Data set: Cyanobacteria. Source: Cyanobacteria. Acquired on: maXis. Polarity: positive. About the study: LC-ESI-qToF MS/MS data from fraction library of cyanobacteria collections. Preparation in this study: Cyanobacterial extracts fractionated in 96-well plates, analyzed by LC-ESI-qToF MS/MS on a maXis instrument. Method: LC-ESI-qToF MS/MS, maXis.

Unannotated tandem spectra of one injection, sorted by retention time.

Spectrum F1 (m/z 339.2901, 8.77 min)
339.286 100
277.219 10
337.273 8
326.190 6
105.070 5
175.146 5
208.142 5
337.341 5
151.077 4
232.212 4
260.221 4
307.158 4
278.250 4
195.178 4
207.132 4
136.116 4
152.062 4
213.186 4
284.778 4
335.148 4
93.065 4
179.139 4

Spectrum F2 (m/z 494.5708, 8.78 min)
494.564 100
153.038 9
299.224 9
155.096 7
267.212 7
327.219 7
379.221 7
423.276 7
271.777 6
235.136 6
413.184 6
133.107 6
183.062 6
269.299 6
368.167 6
376.841 6
200.007 6
242.288 6
464.358 6
163.148 6
238.942 6
288.918 6

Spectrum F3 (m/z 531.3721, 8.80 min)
531.364 100
307.187 53
285.205 42
133.066 34
361.185 31
251.160 30
499.357 22
312.202 20
453.307 19
125.091 18
161.134 18
286.203 18
455.131 18
177.088 18
344.264 17
499.326 17
95.084 16
300.911 16
353.210 16
445.825 16
271.183 16
528.398 16

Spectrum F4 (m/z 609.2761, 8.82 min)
609.269 100
607.255 17
591.264 16
531.237 14
393.344 13
475.210 13
549.253 13
559.234 12
521.248 11
577.250 10
445.215 10
607.322 10
264.243 10
498.267 10
99.043 10
121.103 9
283.147 9
497.157 9
504.251 9
209.133 9
550.252 9
147.038 9

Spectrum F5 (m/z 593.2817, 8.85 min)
593.275 100
533.250 9
590.405 5
534.255 5
591.416 4
432.199 3
591.262 3
461.229 2
460.240 2
137.139 2
363.251 2
504.200 2
411.361 2
385.243 2
386.225 2
506.223 2
524.246 2
143.019 2
535.258 2
90.975 2
480.225 2
591.338 2

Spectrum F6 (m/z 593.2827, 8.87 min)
593.275 100
533.254 27
505.224 12
591.427 11
534.258 10
507.239 8
313.272 7
492.247 7
401.257 7
477.269 6
590.371 6
520.308 6
526.304 6
461.221 6
566.284 6
400.281 5
328.683 5
373.265 5
297.197 5
334.194 5
463.256 5
137.065 5

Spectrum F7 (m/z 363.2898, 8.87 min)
363.287 100
315.195 15
297.173 14
346.283 11
235.129 9
361.250 9
301.913 8
322.244 8
107.047 8
295.183 8
239.185 8
249.086 8
223.095 8
178.130 7
319.190 7
189.098 7
259.208 7
331.239 7
285.212 7
320.229 7
263.167 6
315.884 6

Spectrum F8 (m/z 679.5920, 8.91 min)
351.285 100
352.285 22
677.448 15
350.086 11
388.129 10
677.413 9
679.587 9
325.242 9
377.173 9
357.788 9
213.191 9
275.236 9
193.198 8
273.147 8
419.237 8
365.245 8
390.175 8
205.143 8
320.863 8
323.220 8
349.156 8
351.372 8

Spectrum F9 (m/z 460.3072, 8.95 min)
460.305 100
303.171 16
457.336 15
192.101 12
303.670 11
363.294 9
458.371 8
294.169 8
232.098 8
458.306 7
304.124 7
379.144 7
417.242 7
134.101 7
181.124 7
280.172 7
241.196 7
285.138 7
192.005 6
375.221 6
443.328 6
96.050 6

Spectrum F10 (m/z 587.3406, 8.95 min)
587.335 100
585.364 12
313.274 9
424.756 8
357.198 7
450.769 7
129.069 7
245.076 6
259.237 6
349.138 6
419.228 6
300.125 6
307.096 6
417.795 5
187.103 5
423.207 5
428.840 5
584.367 5
277.182 5
344.113 5
434.746 5
355.196 5

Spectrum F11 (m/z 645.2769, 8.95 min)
538.232 100
537.223 87
643.404 85
373.271 64
113.983 54
582.210 54
159.110 50
509.200 50
148.988 48
476.189 48
619.012 47
201.127 46
193.132 45
442.277 45
401.270 44
511.250 44
514.315 44
423.187 42
454.508 41
555.251 41
314.270 40
338.311 40

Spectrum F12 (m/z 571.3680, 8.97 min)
571.362 100
401.230 2
251.160 1
343.186 1
402.234 1
569.533 1

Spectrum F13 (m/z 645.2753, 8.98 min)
645.267 100
537.225 39
538.228 21
581.219 7
627.259 6
601.268 5
574.394 5
555.228 5
582.219 4
602.286 4
469.236 4
301.209 4
533.248 3
463.353 3
500.226 3
302.216 3
577.277 3
483.254 3
539.228 3
553.208 3
625.452 3
513.230 3

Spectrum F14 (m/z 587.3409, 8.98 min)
587.333 100
585.372 5
332.759 4
313.271 3
251.159 3
313.205 3
341.769 3
239.182 3
551.432 3
585.431 3
332.240 3
425.326 2
331.222 2
359.225 2
567.449 2
429.314 2
295.194 2
331.935 2
468.237 2
387.248 2
584.414 2
304.166 2

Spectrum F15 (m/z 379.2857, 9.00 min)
277.176 100
379.281 94
278.178 22
313.205 16
236.174 12
361.268 12
331.213 12
149.092 10
237.180 9
362.271 9
137.058 8
295.193 7
207.136 6
338.313 5
279.183 5
322.305 5
265.173 5
361.304 5
276.170 5
305.204 5
377.280 5
332.208 5

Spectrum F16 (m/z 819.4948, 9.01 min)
819.486 100
497.308 30
639.372 27
773.444 25
733.414 15
735.425 12
569.328 12
498.315 12
775.457 9
774.447 9
817.473 9
679.399 8
313.269 7
475.328 7
301.086 7
383.166 7
583.339 6
734.414 6
640.373 6
373.112 5
345.170 5
460.296 4

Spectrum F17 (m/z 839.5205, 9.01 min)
839.513 100
639.371 98
837.493 41
497.307 38
640.372 28
805.507 25
806.502 20
641.376 14
693.421 13
627.370 12
569.327 11
498.313 11
751.424 9
837.587 9
653.383 9
637.387 9
679.404 8
331.189 8
570.339 7
313.272 7
583.344 7
807.506 7

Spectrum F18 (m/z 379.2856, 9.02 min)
277.175 100
331.215 25
361.270 17
208.141 16
177.123 16
295.192 10
157.098 10
377.302 9
313.203 8
278.180 8
105.002 7
221.148 7
178.135 7
306.192 7
377.196 7
179.107 6
362.273 6
369.068 6
121.098 6
193.122 6
277.277 6
237.138 6

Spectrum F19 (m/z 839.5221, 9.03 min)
639.368 100
839.510 95
497.305 35
805.508 33
640.373 29
837.582 23
837.496 21
806.509 17
498.308 14
569.325 14
693.420 11
583.346 11
570.331 9
637.377 9
751.423 8
315.102 8
695.400 8
679.416 7
807.517 6
669.416 6
736.442 6
239.235 6

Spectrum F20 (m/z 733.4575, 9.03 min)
379.281 100
259.131 48
731.435 34
729.470 32
731.486 31
729.432 26
730.479 25
689.370 25
313.271 25
477.207 23
591.531 23
124.124 22
390.265 22
314.181 21
390.222 21
497.302 20
495.255 19
215.078 18
511.491 18
395.239 18
399.265 18
273.142 18

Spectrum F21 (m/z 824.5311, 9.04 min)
821.497 100
497.309 55
824.523 52
639.370 47
498.304 39
822.497 38
820.488 27
313.277 26
822.562 19
640.366 19
465.316 17
679.391 14
805.501 14
775.456 13
774.453 13
249.079 12
570.333 11
459.339 11
127.039 11
348.300 11
221.113 10
243.085 10

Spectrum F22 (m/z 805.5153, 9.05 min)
805.507 100
803.487 74
551.438 19
801.477 14
802.481 13
653.383 12
497.308 12
802.526 11
184.075 10
552.450 9
185.074 9
380.277 9
314.280 8
446.322 7
567.443 7
379.280 7
349.231 7
324.212 7
387.197 7
549.249 7
459.282 7
339.190 6

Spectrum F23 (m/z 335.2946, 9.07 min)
335.291 100
333.276 15
303.237 5
312.237 5
294.226 5
333.240 4
294.739 4
303.737 4
313.209 3
277.215 3
333.152 3
331.215 3
166.010 3
295.190 3
333.376 2
313.761 2
323.772 2
209.148 2
332.787 2
289.104 2
160.126 2
200.870 2

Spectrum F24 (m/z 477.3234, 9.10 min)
477.319 100
474.313 6
251.156 5
249.150 4
442.465 4
475.325 3
247.293 3
325.167 3
351.231 3
165.923 3
291.165 3
182.068 3
433.804 2
313.283 2
120.026 2
228.165 2
475.404 2
111.065 2
167.076 2
441.331 2
459.298 2
201.096 2

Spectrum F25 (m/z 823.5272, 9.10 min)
823.519 100
821.500 20
639.378 20
467.344 17
819.486 17
820.492 17
497.307 16
735.418 15
315.100 15
804.505 15
694.433 14
373.111 13
493.339 13
496.950 12
569.330 12
821.371 12
485.340 12
234.069 11
494.433 11
640.372 11
217.010 11
239.243 11

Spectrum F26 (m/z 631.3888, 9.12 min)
631.384 100
401.230 14
251.160 7
571.358 6
253.138 5
572.357 5
402.225 5
252.167 5
273.144 4
313.271 4
412.754 3
254.142 3
419.255 3
463.270 3
301.217 3
382.360 3
187.152 3
352.235 3
153.053 3
357.239 3
453.808 3
274.158 3

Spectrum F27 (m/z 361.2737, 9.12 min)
361.271 100
359.253 19
220.930 4
187.114 4
319.023 4
161.090 3
311.264 3
343.243 3
323.189 3
340.740 3
359.184 3
143.110 3
357.225 3
200.115 3
341.243 3
317.203 3
350.225 3
106.984 3
251.152 3
271.873 3
359.320 3
189.087 3

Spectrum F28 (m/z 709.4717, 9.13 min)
709.463 100
290.684 16
707.530 16
361.269 14
707.462 13
270.824 12
295.153 12
233.026 12
185.040 12
415.297 12
360.252 11
199.119 11
331.294 11
397.251 11
249.146 10
263.126 10
377.244 10
379.286 10
491.296 10
417.234 10
553.919 10
625.263 10

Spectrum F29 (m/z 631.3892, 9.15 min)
631.382 100
539.245 24
327.228 20
251.160 14
533.343 14
571.358 13
328.227 12
401.229 12
629.449 11
627.414 10
253.141 9
540.249 9
341.253 8
629.401 8
391.218 7
421.294 7
252.157 7
258.174 7
211.058 7
305.237 7
319.119 7
328.347 6

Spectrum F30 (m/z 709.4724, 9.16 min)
313.275 100
707.508 91
705.527 89
327.232 84
313.314 67
378.218 66
97.098 64
117.091 63
382.359 62
706.515 57
233.135 56
301.257 56
361.276 55
618.799 55
707.421 55
314.083 54
339.210 54
482.253 54
572.409 54
706.412 54
239.178 53
342.276 53

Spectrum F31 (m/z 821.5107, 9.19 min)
569.328 100
819.488 97
497.304 86
735.424 53
803.409 42
263.177 40
347.180 40
301.087 38
639.373 38
679.394 38
775.439 33
315.107 31
695.390 31
97.035 30
627.366 28
284.167 27
817.499 27
361.274 26
638.479 26
707.444 26
184.073 25
245.228 25

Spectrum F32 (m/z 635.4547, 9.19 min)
549.246 100
531.236 61
327.224 45
591.258 43
559.231 41
486.215 39
633.406 39
593.260 31
521.258 30
536.243 30
458.236 28
485.233 28
501.220 26
592.253 25
609.264 25
515.242 24
631.465 24
560.234 24
313.269 24
291.192 22
516.236 22
519.235 22

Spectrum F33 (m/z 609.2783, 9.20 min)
607.289 100
550.254 49
535.268 20
533.251 20
551.258 20
327.224 20
463.215 15
477.227 12
435.219 9
478.234 8
534.258 8
328.230 6
447.213 5
606.437 5
536.268 5
460.222 5
552.266 5
607.436 4
450.236 4
607.200 4
461.234 4
464.216 3

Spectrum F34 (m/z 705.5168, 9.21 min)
705.508 100
703.461 15
270.129 9
361.266 9
457.230 8
362.271 8
127.039 8
257.317 7
571.399 7
363.207 7
379.286 7
533.419 7
226.946 7
265.105 7
365.669 7
426.336 7
227.867 7
257.144 6
327.220 6
372.278 6
149.097 6
285.157 6

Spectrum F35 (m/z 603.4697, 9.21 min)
535.266 100
601.401 94
533.258 90
339.215 71
285.315 56
237.111 54
321.211 52
301.202 48
279.186 46
320.218 46
592.234 46
183.118 46
390.257 44
460.224 44
373.234 43
521.306 43
220.096 42
299.259 42
461.253 42
361.272 41
536.281 41
560.324 41

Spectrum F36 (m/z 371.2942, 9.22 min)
371.290 100
369.289 6
229.062 6
301.220 5
369.157 5
133.098 4
369.440 4
369.187 4
352.354 4
157.095 3
325.259 3
311.281 3
369.344 3
132.066 3
294.031 3

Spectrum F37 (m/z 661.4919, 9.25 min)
365.221 100
659.438 93
277.155 90
363.291 90
183.036 88
659.213 86
659.553 86
474.266 85
456.840 83
619.395 81
175.107 80
301.132 80
347.184 80
379.198 78
381.072 76
409.271 76
319.168 75
534.252 75
177.101 73
221.140 73
385.839 73
567.244 73

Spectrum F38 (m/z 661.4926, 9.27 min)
661.485 100
495.258 9
659.351 8
360.134 8
443.755 7
659.216 7
376.230 6
435.277 6
496.267 6
585.387 6
287.246 6
387.185 6
251.161 6
508.236 6
219.055 6
392.881 6
189.125 6
382.309 5
417.266 5
311.165 5
476.297 5
529.341 5

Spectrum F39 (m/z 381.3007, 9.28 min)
379.279 100
295.194 82
313.203 82
249.140 79
331.215 78
226.948 72
175.083 68
364.278 66
281.092 62
105.073 57
172.125 57
269.224 57
351.675 56
171.064 55
365.092 55
346.206 52
341.186 51
318.259 49
109.100 46
201.158 46
233.217 46
339.234 46

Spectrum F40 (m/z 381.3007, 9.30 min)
365.359 100
277.174 93
379.285 92
185.012 83
281.152 76
109.102 75
190.008 75
296.248 75
193.046 73
255.163 72
168.109 68
331.239 68
266.091 66
362.275 66
145.071 65
145.100 65
177.125 62
171.791 61
215.050 59
186.050 58
249.133 58
341.161 58

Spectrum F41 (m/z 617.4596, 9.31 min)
617.456 100
615.421 20
366.801 7
407.421 7
343.194 7
213.171 7
264.166 6
363.219 6
614.393 6
326.183 5
521.219 5
310.321 5
163.071 5
351.178 5
613.382 5
307.092 5
447.238 5
571.438 5
352.250 5
479.852 5
568.292 5
579.272 5

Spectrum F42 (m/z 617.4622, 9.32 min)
617.458 100
615.418 12
313.264 5
597.326 3
443.440 3
379.283 3
407.426 3
615.526 3
306.278 2
393.239 2
303.173 2
531.326 2
614.412 2
588.057 2
591.677 2
293.216 2
153.124 2
277.175 2
485.795 2
571.389 2
213.121 2
335.191 2

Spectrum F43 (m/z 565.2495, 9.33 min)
565.242 100
395.211 26
503.243 22
537.254 19
452.220 16
477.260 16
522.258 13
158.964 12
493.253 12
165.052 11
563.306 11
463.216 11
420.229 11
562.872 11
399.190 10
391.245 10
474.216 10
521.261 9
224.118 9
477.182 9
525.405 9
276.231 8

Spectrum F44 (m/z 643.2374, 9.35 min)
643.232 100
593.188 19
626.234 17
533.181 14
565.190 14
495.182 14
519.182 13
625.219 13
510.184 12
483.227 12
520.193 12
595.192 11
585.225 11
640.419 11
557.201 10
320.236 10
555.210 9
547.187 9
159.115 9
455.215 9
533.226 9
583.204 9

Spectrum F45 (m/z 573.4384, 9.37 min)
573.431 100
571.358 23
570.387 4
529.344 3
504.384 3
524.334 3
570.276 3
483.678 2
525.347 2
555.410 2
329.238 2
161.126 2
412.235 2
503.373 2
497.277 2
283.131 2
477.687 2
339.226 2
401.727 2
321.219 2
256.105 2
401.256 2

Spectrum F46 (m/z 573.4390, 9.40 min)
573.431 100
571.365 10
365.224 6
411.247 5
369.236 5
339.237 4
135.114 4
192.103 4
356.693 4
554.453 4
224.097 4
425.329 4
405.056 4
487.819 4
159.112 4
120.051 4
142.935 4
272.176 4
287.174 4
505.119 4
382.156 4
387.211 4

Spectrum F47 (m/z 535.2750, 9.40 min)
533.254 100
447.215 28
507.279 28
461.224 26
533.316 20
505.247 19
474.243 17
446.242 16
506.217 15
376.176 15
460.225 15
508.278 13
227.741 12
190.120 11
295.189 11
377.263 11
445.187 11
276.220 11
298.271 11
434.243 11
465.274 11
515.374 11

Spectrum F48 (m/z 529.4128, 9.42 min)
226.946 100
506.268 74
460.235 61
186.118 59
233.031 51
251.166 48
191.032 47
132.087 44
507.919 44
219.140 43
313.222 41
363.135 41
494.759 41
141.069 40
518.225 40
319.217 39
405.377 37
307.349 36
325.288 36
364.787 36
527.355 34
474.240 32

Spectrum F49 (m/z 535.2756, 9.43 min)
533.249 100
435.247 72
533.343 69
447.217 58
433.182 52
460.223 51
461.250 39
532.406 39
223.067 37
188.111 33
100.102 32
199.967 32
145.104 31
251.201 31
462.230 31
159.120 31
448.245 30
227.093 29
103.055 29
174.136 29
279.183 29
431.356 29

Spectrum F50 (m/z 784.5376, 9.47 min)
784.526 100
313.270 12
695.517 10
767.504 8
226.951 8
749.492 7
365.229 6
711.502 5
603.469 5
781.515 5
750.477 5
782.518 5
317.137 5
329.162 5
713.098 5
248.194 4
594.466 4
623.498 4
768.496 4
782.581 4
545.447 4
486.203 4

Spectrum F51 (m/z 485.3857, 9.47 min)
485.380 100
151.075 6
483.338 6
234.114 6
277.101 5
482.274 5
466.340 5
148.109 4
210.093 4
274.015 4
319.157 4
226.952 4
409.282 4
115.109 4
211.141 4
295.203 4
476.272 4
148.083 4
423.259 4
465.223 4
347.190 4
445.261 4

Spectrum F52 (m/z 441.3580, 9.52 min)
441.353 100
401.293 8
187.146 8
439.322 7
397.355 6
162.137 6
427.348 6
286.201 5
313.297 5
399.282 5
431.274 5
359.285 5
425.336 5
410.250 5
326.996 5
375.197 5
386.797 4
398.048 4
394.346 4
278.894 4
283.242 4
426.707 4

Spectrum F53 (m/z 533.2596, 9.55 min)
533.254 100
435.257 17
531.361 14
447.212 13
505.256 11
506.274 11
508.271 10
460.322 9
507.272 9
282.298 8
493.106 8
446.239 7
498.330 7
146.116 7
249.140 7
504.213 7
305.187 7
309.335 6
420.196 6
530.468 6
212.039 6
478.480 6

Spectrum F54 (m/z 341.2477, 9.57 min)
341.244 100
339.284 2
271.137 2
332.220 2
209.096 2
230.945 2
321.990 2
187.148 2
302.228 2
189.098 2
261.021 2
287.178 2
321.208 2
263.270 2
111.044 2
185.128 2
219.013 2
339.193 2
123.114 2
177.008 2
241.056 2
295.083 2

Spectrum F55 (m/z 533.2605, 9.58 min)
530.413 100
531.369 100
505.256 63
473.239 56
387.282 54
269.135 53
490.249 48
531.318 48
389.451 44
164.084 42
205.069 41
439.697 41
165.090 40
446.210 40
507.272 40
530.339 40
195.110 39
329.169 39
355.154 36
442.401 36
135.080 35
217.121 35

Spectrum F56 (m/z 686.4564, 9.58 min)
360.190 100
623.338 97
683.424 92
184.865 88
483.271 85
189.133 84
670.330 84
650.144 82
280.231 79
683.973 79
273.107 77
321.255 75
647.386 75
319.146 74
391.181 74
533.349 74
395.152 72
609.401 72
653.401 72
682.989 72
179.072 71
445.286 71

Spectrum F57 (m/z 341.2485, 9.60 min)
341.244 100
273.141 5
158.995 3
119.085 3
320.196 2
313.211 2
323.202 2
99.987 2
321.694 2
301.150 2
141.161 2
307.702 2
162.990 2
307.238 2
229.239 2
245.227 2
111.114 2
215.747 2
220.013 2
284.143 2
111.077 2
177.005 2

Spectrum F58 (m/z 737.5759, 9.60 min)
737.571 100
735.488 18
494.559 13
177.135 12
605.384 10
396.264 10
686.087 10
421.303 10
607.344 9
734.441 9
281.142 9
513.384 9
341.256 9
121.098 9
551.371 9
614.029 9
635.199 9
665.417 9
735.671 9
670.526 9
247.201 8
431.926 8

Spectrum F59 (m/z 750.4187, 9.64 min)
709.374 100
711.379 45
710.384 41
712.381 20
693.348 19
714.387 18
409.266 16
313.276 13
478.218 12
366.138 12
226.947 11
385.235 11
449.100 11
281.129 10
184.068 10
398.232 10
412.203 10
317.176 10
747.500 9
469.259 9
728.638 9
145.121 9

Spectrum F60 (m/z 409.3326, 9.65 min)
409.327 100
341.242 22
407.313 16
342.242 8
364.194 6
197.155 6
247.236 6
271.281 6
350.179 6
179.002 6
187.140 6
239.138 6
379.732 6
283.241 6
394.353 6
177.162 6
249.152 6
284.133 6
400.021 6
188.958 5
329.653 5
367.117 5

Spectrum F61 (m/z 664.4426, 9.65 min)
664.434 100
662.470 17
202.141 16
294.250 12
226.951 11
565.241 10
151.111 10
333.706 10
520.234 10
438.375 9
314.280 9
495.257 9
565.292 9
587.405 9
552.328 9
661.455 9
179.072 8
181.195 8
245.128 8
260.149 8
260.892 8
616.295 8

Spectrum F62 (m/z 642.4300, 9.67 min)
642.423 100
435.238 8
294.940 8
640.445 8
415.380 7
193.118 6
578.409 6
606.276 6
99.043 6
383.192 6
263.120 6
557.373 6
581.381 6
125.131 6
278.150 6
421.394 6
277.145 5
240.896 5
259.172 5
323.367 5
494.569 5
582.341 5

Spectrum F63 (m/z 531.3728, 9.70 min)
531.365 100
151.073 24
179.140 15
161.129 9
123.080 8
153.135 8
529.399 7
268.241 7
105.068 7
211.167 7
162.136 6
55.037 6
133.064 6
116.117 5
137.093 5
509.316 5
227.069 5
390.206 5
193.162 5
109.064 5
447.232 5
486.845 5
